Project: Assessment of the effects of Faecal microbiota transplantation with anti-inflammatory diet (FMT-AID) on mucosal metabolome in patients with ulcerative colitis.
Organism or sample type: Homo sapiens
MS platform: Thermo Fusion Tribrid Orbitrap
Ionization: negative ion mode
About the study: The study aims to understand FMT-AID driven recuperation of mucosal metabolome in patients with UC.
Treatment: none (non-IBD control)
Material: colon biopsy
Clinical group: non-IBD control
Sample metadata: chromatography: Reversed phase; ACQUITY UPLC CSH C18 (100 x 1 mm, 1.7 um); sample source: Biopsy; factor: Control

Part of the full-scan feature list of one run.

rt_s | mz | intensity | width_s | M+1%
313 | 353.8963 | 3.2e4 | 158 | -
313 | 498.2687 | 3.2e4 | 7 | -
313 | 278.1148 | 3.1e4 | 10 | -
313 | 449.5885 | 3.1e4 | 23 | -
313 | 478.2272 | 2.6e4 | 7 | -
313 | 468.1431 | 2.3e4 | 7 | -
313 | 87.0450 | 2.0e4 | 28 | -
313 | 373.2096 | 1.9e4 | 9 | -
315 | 332.1254 | 7.7e4 | 9 | -
315 | 269.1145 | 6.5e4 | 5 | -
315 | 303.9137 | 5.3e4 | 160 | -
315 | 485.3099 | 5.1e4 | 10 | -
315 | 597.3374 | 3.4e4 | 9 | -
315 | 647.8257 | 3.3e4 | 7 | -
315 | 528.7246 | 2.9e4 | 7 | -
315 | 757.3980 | 2.3e4 | 9 | -
315 | 486.2322 | 2.1e4 | 7 | -
315 | 573.2641 | 2.0e4 | 12 | -
315 | 533.2582 | 1.9e4 | 9 | -
317 | 239.9030 | 2.6e5 | 174 | -
317 | 189.0767 | 1.7e5 | 7 | -
317 | 476.0937 | 9.5e4 | 59 | 18
317 | 341.1833 | 2.8e4 | 10 | -
317 | 662.7543 | 2.6e4 | 7 | -
317 | 640.1034 | 2.2e4 | 28 | -
317 | 444.2105 | 2.0e4 | 30 | -
319 | 145.9306 | 2.5e5 | 188 | -
319 | 285.9087 | 1.6e5 | 163 | -
319 | 373.1732 | 6.5e4 | 12 | -
319 | 337.0446 | 5.9e4 | 56 | -
319 | 335.8913 | 5.9e4 | 160 | -
319 | 566.0522 | 4.4e4 | 168 | 30
319 | 335.1365 | 4.1e4 | 12 | -
319 | 318.1131 | 3.9e4 | 10 | -
319 | 361.1555 | 3.5e4 | 10 | -
319 | 584.2690 | 3.3e4 | 9 | -
319 | 197.0584 | 3.2e4 | 63 | -
319 | 206.9726 | 3.1e4 | 167 | -
319 | 283.9028 | 3.1e4 | 162 | -
319 | 256.9553 | 2.8e4 | 102 | -
319 | 828.9340 | 2.6e4 | 7 | -
319 | 204.0301 | 2.2e4 | 10 | -
319 | 457.5862 | 2.1e4 | 68 | -
319 | 275.9188 | 1.9e4 | 130 | -
319 | 351.1445 | 1.8e4 | 12 | -
320 | 315.1677 | 2.4e5 | 12 | 12
320 | 173.9261 | 1.8e5 | 160 | -
320 | 414.1999 | 1.8e5 | 7 | -
320 | 221.0931 | 1.3e5 | 12 | 12
320 | 426.0227 | 6.2e4 | 156 | -
320 | 371.9013 | 4.7e4 | 141 | -
320 | 171.9468 | 4.3e4 | 101 | -
320 | 560.2694 | 3.9e4 | 10 | 25
320 | 261.8511 | 3.1e4 | 160 | -
320 | 119.9074 | 3.0e4 | 50 | -
320 | 138.9800 | 2.6e4 | 149 | -
320 | 257.9137 | 2.6e4 | 170 | -
320 | 383.1553 | 2.2e4 | 10 | -
320 | 674.2443 | 2.2e4 | 7 | -
320 | 205.9358 | 2.1e4 | 128 | -
320 | 289.8857 | 2.0e4 | 162 | -
320 | 572.2693 | 1.9e4 | 9 | -
320 | 365.1469 | 1.8e4 | 24 | -
320 | 153.8684 | 1.8e4 | 50 | -
322 | 129.9362 | 1.6e5 | 172 | -
322 | 346.1622 | 1.2e5 | 10 | 15
322 | 229.8742 | 6.4e4 | 162 | -
322 | 759.3657 | 5.8e4 | 9 | -
322 | 364.1532 | 5.3e4 | 7 | -
322 | 227.8943 | 3.5e4 | 146 | -
322 | 372.1893 | 3.1e4 | 10 | -
322 | 146.9611 | 3.1e4 | 188 | -
322 | 135.9018 | 3.0e4 | 165 | -
322 | 143.9326 | 2.5e4 | 78 | -
322 | 241.8826 | 2.3e4 | 141 | -
322 | 252.9164 | 2.2e4 | 141 | -
322 | 198.9363 | 2.1e4 | 134 | -
322 | 267.8481 | 1.9e4 | 49 | -
322 | 277.8769 | 1.8e4 | 156 | -
324 | 458.2264 | 5.0e4 | 21 | -
324 | 352.8539 | 2.8e4 | 139 | -
324 | 645.2861 | 2.5e4 | 9 | -
324 | 459.2215 | 1.8e4 | 9 | -
326 | 316.1516 | 1.1e5 | 10 | -
326 | 176.0385 | 9.3e4 | 12 | -
326 | 421.1404 | 8.3e4 | 9 | -
326 | 185.0430 | 7.4e4 | 7 | -
326 | 199.9782 | 6.6e4 | 7 | -
326 | 322.1411 | 4.3e4 | 10 | -
326 | 403.1839 | 3.8e4 | 10 | -
326 | 329.1833 | 3.6e4 | 16 | -
326 | 229.1557 | 2.7e4 | 10 | -
326 | 389.2047 | 2.2e4 | 12 | -
326 | 304.1339 | 1.8e4 | 10 | -
326 | 355.1991 | 1.7e4 | 28 | -
327 | 338.9891 | 1.8e5 | 99 | -
327 | 612.3483 | 7.7e4 | 9 | 26
327 | 235.1089 | 4.8e4 | 12 | -
327 | 406.1948 | 4.3e4 | 9 | -
327 | 359.1940 | 4.3e4 | 12 | -
